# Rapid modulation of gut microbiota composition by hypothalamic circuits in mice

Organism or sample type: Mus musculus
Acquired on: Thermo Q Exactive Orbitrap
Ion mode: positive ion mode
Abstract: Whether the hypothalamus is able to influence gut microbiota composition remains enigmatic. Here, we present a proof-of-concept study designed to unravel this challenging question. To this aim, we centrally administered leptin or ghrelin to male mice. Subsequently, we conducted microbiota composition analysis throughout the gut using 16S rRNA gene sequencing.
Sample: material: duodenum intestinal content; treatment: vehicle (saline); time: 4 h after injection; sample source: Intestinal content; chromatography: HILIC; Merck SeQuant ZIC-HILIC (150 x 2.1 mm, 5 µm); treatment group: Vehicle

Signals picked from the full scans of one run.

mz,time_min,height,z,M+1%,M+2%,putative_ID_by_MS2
90.0523,11.22,6.3e6,-,-,-,
90.0575,11.22,5.5e6,-,-,-,
131.0815,11.22,4.1e6,-,-,-,
91.0519,11.22,3.9e6,-,-,-,
132.1181,11.22,3.1e6,-,-,-,
90.0511,11.22,2.2e6,-,-,-,
132.0767,11.27,2.1e9,1,0,-,
263.1459,11.27,1.5e8,1,8,-,C8H19N6O4+
133.0799,11.27,9.2e7,1,2,-,
83.0604,11.27,6.7e7,-,-,-,
133.0737,11.27,2.3e7,1,4,-,
94.0620,11.27,6.4e6,-,-,-,
264.1427,11.27,2.3e6,-,-,-,
91.0585,11.33,1.2e7,-,-,-,
241.1543,11.33,1.0e7,-,-,-,C12H21N2O3+
132.0714,11.33,9.5e6,-,-,-,
154.0585,11.33,5.8e6,-,-,-,
247.0573,11.33,5.8e6,-,-,-,
132.0832,11.33,4.4e6,-,-,-,
132.1164,11.33,4.1e6,-,-,-,
74.0601,11.33,3.0e6,-,-,-,
132.0691,11.33,2.9e6,-,-,-,
83.0604,11.38,6.1e7,-,-,-,
81.0447,11.38,1.9e7,-,-,-,C4H5N2+
144.1018,11.38,3.0e6,-,-,-,C7H14NO2+
90.0912,11.38,2.9e6,-,-,-,
110.0271,11.43,1.2e7,-,-,-,
161.0920,11.43,4.6e6,-,-,-,C6H13N2O3+
189.1233,11.43,3.5e6,-,-,-,
104.0706,11.43,2.5e6,-,-,-,C4H10NO2+
148.0604,11.48,8.0e7,1,5,-,C5H9NO4 [M+H]+
64.0159,11.48,7.9e6,-,-,-,
130.0499,11.48,6.0e6,-,-,-,
105.0418,11.48,5.3e6,-,-,-,C4H6N2Na+
154.0742,11.48,2.4e6,-,-,-,
265.1115,11.54,8.8e6,1,10,4,Thiamine; C12H17N4OS [M]+
105.0424,11.59,1.5e8,1,4,-,C4H6N2Na+
158.9641,11.59,7.8e7,1,2,1,
226.9514,11.59,6.9e7,1,3,1,
308.0908,11.59,1.3e7,1,10,4,
330.0727,11.59,1.2e7,1,10,4,
352.0546,11.59,9.9e6,1,10,-,
374.0365,11.59,9.0e6,1,9,-,
106.0457,11.59,7.0e6,1,2,-,
65.0193,11.59,5.4e6,-,-,-,
442.0241,11.59,4.0e6,1,12,-,
172.9797,11.59,2.9e6,1,3,-,
510.0118,11.59,2.7e6,-,-,-,
132.0032,11.64,2.7e7,1,3,-,
294.9387,11.64,2.4e7,1,4,-,
362.9260,11.64,1.6e7,1,6,2,
430.9136,11.64,9.5e6,1,6,2,
498.9010,11.64,5.3e6,1,10,3,
566.8885,11.64,3.3e6,1,9,-,
136.0482,11.64,2.5e6,-,-,-,
64.0160,11.75,1.5e8,1,0,-,
231.1702,11.75,2.9e6,1,10,-,
147.0764,11.86,1.5e7,1,6,-,C5H11N2O3+
120.0032,11.86,9.8e6,-,-,-,
191.0403,11.86,5.5e6,-,-,-,
130.0499,11.86,3.1e6,-,-,-,
255.9778,11.86,2.7e6,-,-,-,
79.0431,11.91,3.2e6,-,-,-,
117.0659,11.91,2.2e6,-,-,-,C4H9N2O2+
90.0551,11.96,4.4e7,-,-,-,
133.0608,12.02,3.8e7,1,4,-,
81.0449,12.02,1.9e7,-,-,-,C4H5N2+
79.9898,12.02,2.5e6,-,-,-,
110.0570,12.02,2.5e6,-,-,-,
83.0604,12.07,6.2e7,-,-,-,
76.0394,12.07,4.7e7,1,3,-,
106.0500,12.07,2.8e7,1,3,1,
132.0769,12.07,1.5e7,1,4,-,
150.0584,12.07,5.5e6,-,-,-,Methionine; C5H11NO2S [M+H]+
90.0914,12.07,4.2e6,-,-,-,
110.0571,12.07,2.5e6,-,-,-,
134.0448,12.13,1.2e7,1,4,-,C4H7NO4 [M+H]+
76.0395,12.18,2.2e7,-,-,-,
81.0448,12.29,2.0e7,-,-,-,C4H5N2+
361.1828,12.29,8.2e6,1,13,-,C13H25N6O6+
90.0914,12.29,4.1e6,-,-,-,
132.1020,12.39,3.1e7,-,-,-,C6H14NO2+
166.0863,12.39,1.8e7,-,-,-,Phenylalanine; C9H11NO2 [M+H]+
150.0584,12.39,7.3e6,-,-,-,Methionine; C5H11NO2S [M+H]+
122.0844,12.39,2.2e6,1,6,-,
74.0601,12.45,3.5e6,-,-,-,
151.0615,12.50,4.2e6,-,-,-,C6H7N4O+
137.0458,12.50,2.0e6,1,9,-,
83.0604,12.55,6.8e7,-,-,-,
176.1031,12.61,3.2e7,1,6,-,Citrulline; C6H13N3O3 [M+H]+
159.0765,12.61,6.2e6,1,6,-,
198.0850,12.61,4.2e6,-,-,-,
95.0604,12.71,6.9e6,-,-,-,
242.1151,12.71,6.7e6,1,8,-,
431.1189,12.71,3.8e6,-,-,-,
238.0450,12.71,2.1e6,-,-,-,
216.0633,12.77,8.1e7,1,5,1,
95.0604,12.98,6.9e6,-,-,-,C5H7N2+
120.0808,12.98,2.1e6,-,-,-,
100.0757,13.14,2.0e6,-,-,-,
81.0448,13.19,1.9e7,-,-,-,
95.0604,13.25,6.4e6,-,-,-,C5H7N2+
64.0160,13.25,2.8e6,-,-,-,
132.1019,13.30,1.4e7,-,-,-,
269.1606,13.30,6.0e6,-,-,-,
90.0550,13.41,5.1e7,-,-,-,
118.0862,13.41,1.9e7,-,-,-,
116.0706,13.41,1.2e7,-,-,-,
280.0918,13.41,9.8e6,1,8,-,
537.1948,13.41,4.3e6,1,16,-,C16H40N2NaO12P2+
296.0655,13.41,2.7e6,1,10,6,C8H20NO6P [M+K]+
258.1102,13.46,8.5e8,1,9,1,
83.0604,13.46,8.2e7,1,5,-,
515.2132,13.46,5.6e7,1,17,3,C16H41N2O12P2+
95.0605,13.46,4.9e6,-,-,-,C5H7N2+
772.3159,13.46,4.9e6,1,27,-,
115.0699,13.46,3.0e6,-,-,-,
124.9992,13.46,2.8e6,-,-,-,
184.0733,13.46,2.3e6,-,-,-,C5H15NO4P+
259.1076,13.46,2.3e6,-,-,-,
64.5265,13.46,2.1e6,-,-,-,
116.0705,13.62,5.2e6,-,-,-,
83.0604,13.67,8.0e7,-,-,-,
95.0604,13.72,7.0e6,-,-,-,C5H7N2+
114.0663,13.78,1.3e8,1,5,-,C4H8N3O+
90.0550,13.78,1.9e7,-,-,-,
132.0768,13.78,3.4e6,1,4,-,
100.0757,13.78,2.1e6,-,-,-,
76.0394,13.83,5.6e6,-,-,-,
151.0615,13.94,2.1e6,-,-,-,C6H7N4O+
81.0449,13.99,1.5e7,-,-,-,
227.1250,13.99,2.1e6,-,-,-,C8H15N6O2+
460.3128,14.15,4.1e6,1,21,-,C21H42N5O6+
64.0160,14.37,2.7e6,-,-,-,
81.0448,14.47,1.7e7,-,-,-,
184.0734,14.58,4.4e8,1,5,1,C5H15NO4P+
83.0604,14.58,7.4e7,1,0,-,
367.1390,14.58,5.3e7,1,10,2,
550.2051,14.58,7.0e6,1,17,4,
74.0600,14.58,5.8e6,1,4,-,
206.0551,14.58,5.2e6,1,5,-,
104.0705,14.58,2.1e6,-,-,-,
84.0637,14.63,3.6e6,1,2,-,
90.0550,14.68,3.2e7,-,-,-,
255.1449,14.90,1.9e6,1,11,-,
81.0448,14.95,1.3e7,-,-,-,
203.1502,14.95,7.7e6,1,9,-,C8H19N4O2+
90.0550,15.00,5.5e7,1,3,-,
132.1019,15.00,2.9e7,-,-,-,
116.0705,15.00,1.0e7,-,-,-,
120.0655,15.00,3.5e6,-,-,-,
139.1190,15.00,2.9e6,-,-,-,
122.0844,15.00,2.6e6,-,-,-,
81.0448,15.06,1.5e7,-,-,-,
132.0768,15.11,2.3e6,1,4,-,
90.0913,15.16,4.1e6,-,-,-,
137.0458,15.16,2.1e6,-,-,-,
83.0604,15.32,5.5e7,1,0,-,
95.0604,15.32,5.7e6,-,-,-,C5H7N2+
227.1249,15.32,2.1e6,1,9,-,C8H15N6O2+
105.0424,15.38,2.2e6,-,-,-,C4H6N2Na+
240.1704,15.38,2.1e6,1,13,-,C12H22N3O2+
83.0604,15.43,5.1e7,1,0,-,
292.2016,15.53,4.8e6,1,16,-,C16H26N3O2+
74.0601,15.64,2.8e6,-,-,-,
64.0160,15.64,2.6e6,-,-,-,
95.0604,15.69,5.7e6,-,-,-,C5H7N2+
90.0550,15.80,2.2e7,-,-,-,
137.0458,15.85,1.9e6,-,-,-,
156.0768,16.12,8.5e7,1,7,-,histidine; C6H9N3O2 [M+H]+
83.0604,16.12,6.2e7,-,-,-,
165.0880,16.12,2.6e7,-,-,-,
81.0448,16.12,1.6e7,-,-,-,C4H5N2+
95.0604,16.12,5.6e6,-,-,-,C5H7N2+
90.0914,16.12,4.4e6,-,-,-,
110.0714,16.12,2.7e6,1,6,-,C5H8N3+
118.0792,16.12,2.1e6,-,-,-,
178.0586,16.12,2.0e6,1,7,-,
150.0584,16.28,2.7e6,-,-,-,Methionine; C5H11NO2S [M+H]+
137.0458,16.28,2.4e6,-,-,-,
74.0601,16.33,1.9e6,-,-,-,
151.0615,16.44,3.8e6,-,-,-,C6H7N4O+
111.0554,16.44,2.4e6,1,5,-,
175.1191,16.49,7.4e7,1,7,-,Arginine; C6H14N4O2 [M+H]+
90.0550,16.49,3.0e7,-,-,-,
132.1019,16.49,1.8e7,-,-,-,C6H14NO2+
185.1273,16.49,4.9e6,-,-,-,
150.0584,16.49,2.5e6,-,-,-,Methionine; C5H11NO2S [M+H]+
489.1146,16.49,2.4e6,1,15,2,Citicoline; C14H27N4O11P2 [M]+
90.0914,16.60,4.4e6,-,-,-,
74.0965,16.60,2.0e6,-,-,-,
81.0448,16.70,1.5e7,-,-,-,C4H5N2+
227.1138,16.76,2.7e6,1,8,-,C9H15N4O3+
147.1128,16.92,3.5e7,1,7,-,
130.0863,16.92,5.8e6,1,6,-,C6H12NO2+
155.1270,16.92,3.0e6,-,-,-,
179.1284,16.97,3.0e6,2,14,-,
83.0604,17.08,4.7e7,-,-,-,
95.0604,17.18,4.6e6,-,-,-,C5H7N2+
133.0971,17.29,3.2e6,1,5,-,
